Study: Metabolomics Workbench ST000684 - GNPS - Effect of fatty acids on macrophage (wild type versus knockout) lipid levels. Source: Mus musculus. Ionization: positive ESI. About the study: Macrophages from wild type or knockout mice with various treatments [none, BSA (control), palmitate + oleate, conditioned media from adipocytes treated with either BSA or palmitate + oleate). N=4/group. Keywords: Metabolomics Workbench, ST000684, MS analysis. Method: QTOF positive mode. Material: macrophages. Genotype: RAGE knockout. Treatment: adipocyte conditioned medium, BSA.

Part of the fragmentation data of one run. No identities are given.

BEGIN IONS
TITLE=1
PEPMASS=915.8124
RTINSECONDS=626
609.867 3
609.929 1
610.873 33
611.877 100
612.884 94
613.890 59
614.895 11
913.411 3
915.812 12
END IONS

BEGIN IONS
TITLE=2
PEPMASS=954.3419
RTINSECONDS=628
59.064 7
495.386 6
576.502 14
577.511 16
604.519 5
605.540 11
605.563 5
606.544 6
607.558 22
608.564 17
651.520 8
652.504 5
653.554 5
654.553 38
655.533 7
655.564 28
681.584 8
682.591 13
683.584 7
683.614 7
847.545 9
868.734 6
869.754 36
877.592 7
936.800 6
937.804 35
937.838 22
954.355 100
END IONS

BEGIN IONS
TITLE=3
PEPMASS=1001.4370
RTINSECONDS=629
102.131 10
119.026 7
311.235 6
651.541 13
652.525 17
653.552 7
655.557 30
656.568 67
699.542 7
700.557 8
813.735 7
829.722 20
831.749 8
837.759 8
855.747 10
919.765 8
920.594 15
920.643 5
932.794 6
941.594 6
941.641 14
943.754 13
943.803 11
966.705 6
984.780 11
984.821 13
984.860 8
1001.426 100
END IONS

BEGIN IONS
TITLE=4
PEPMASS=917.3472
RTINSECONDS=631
59.063 10
606.553 1
611.882 4
612.885 59
613.889 41
614.907 3
857.742 3
905.745 1
917.348 100
END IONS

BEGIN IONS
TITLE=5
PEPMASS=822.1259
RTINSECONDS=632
521.490 8
522.493 12
523.477 8
535.469 3
535.499 4
535.528 2
536.482 2
536.510 4
536.530 3
547.513 11
548.506 27
549.491 100
550.530 44
551.503 60
561.484 2
561.511 4
561.531 4
562.527 20
563.531 10
575.554 2
576.514 3
576.542 3
577.524 13
721.542 2
804.748 10
805.732 2
805.759 6
805.790 2
END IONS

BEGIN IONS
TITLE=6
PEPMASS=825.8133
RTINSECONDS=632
123.117 1
239.237 4
240.241 3
313.274 1
523.472 4
524.476 8
550.746 2
551.502 75
552.505 100
553.509 2
579.535 3
580.539 8
686.681 1
752.728 6
823.145 3
END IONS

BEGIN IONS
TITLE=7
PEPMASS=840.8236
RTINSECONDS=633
239.238 1
551.504 39
552.507 5
553.510 1
566.549 5
567.557 73
655.563 1
767.746 2
840.825 100
END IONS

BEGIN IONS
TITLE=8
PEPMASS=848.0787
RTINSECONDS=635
522.502 2
525.509 3
547.511 25
548.466 2
548.509 43
549.489 69
550.519 10
551.497 3
551.521 2
561.511 24
561.538 5
562.521 50
563.517 8
573.519 3
574.526 7
575.508 100
576.541 96
577.519 67
588.538 4
590.554 4
603.542 3
663.598 2
724.700 7
797.795 11
830.770 20
830.809 7
831.756 7
831.821 2
END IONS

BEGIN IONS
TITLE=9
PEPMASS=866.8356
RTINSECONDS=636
59.063 6
537.524 7
538.526 12
551.496 4
563.503 3
564.505 5
565.518 21
566.522 54
567.536 93
577.519 53
578.523 57
579.525 65
591.533 12
592.537 48
593.550 100
594.554 5
595.564 7
606.550 3
607.562 5
849.797 6
END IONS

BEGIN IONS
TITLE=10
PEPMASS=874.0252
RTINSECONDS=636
313.271 7
524.503 12
525.517 10
526.512 8
549.440 7
550.529 15
551.514 23
552.530 12
573.499 13
575.502 100
576.521 9
576.544 8
577.511 19
591.535 10
599.523 8
600.521 7
600.566 7
601.499 10
601.524 20
602.525 9
603.534 57
629.548 7
813.747 16
855.910 6
856.764 15
856.790 17
856.858 8
857.737 6
END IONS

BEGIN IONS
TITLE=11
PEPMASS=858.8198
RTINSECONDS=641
203.178 2
269.226 3
287.236 6
313.272 2
509.488 1
535.505 4
537.523 100
538.527 1
575.503 3
577.520 1
585.523 30
587.540 1
599.501 12
600.505 1
601.513 9
841.760 22
END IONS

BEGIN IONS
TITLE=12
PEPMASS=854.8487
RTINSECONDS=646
239.235 2
240.238 1
551.502 23
552.505 63
553.507 64
579.533 31
580.536 88
581.539 100
609.571 2
715.714 3
781.759 10
852.085 4
END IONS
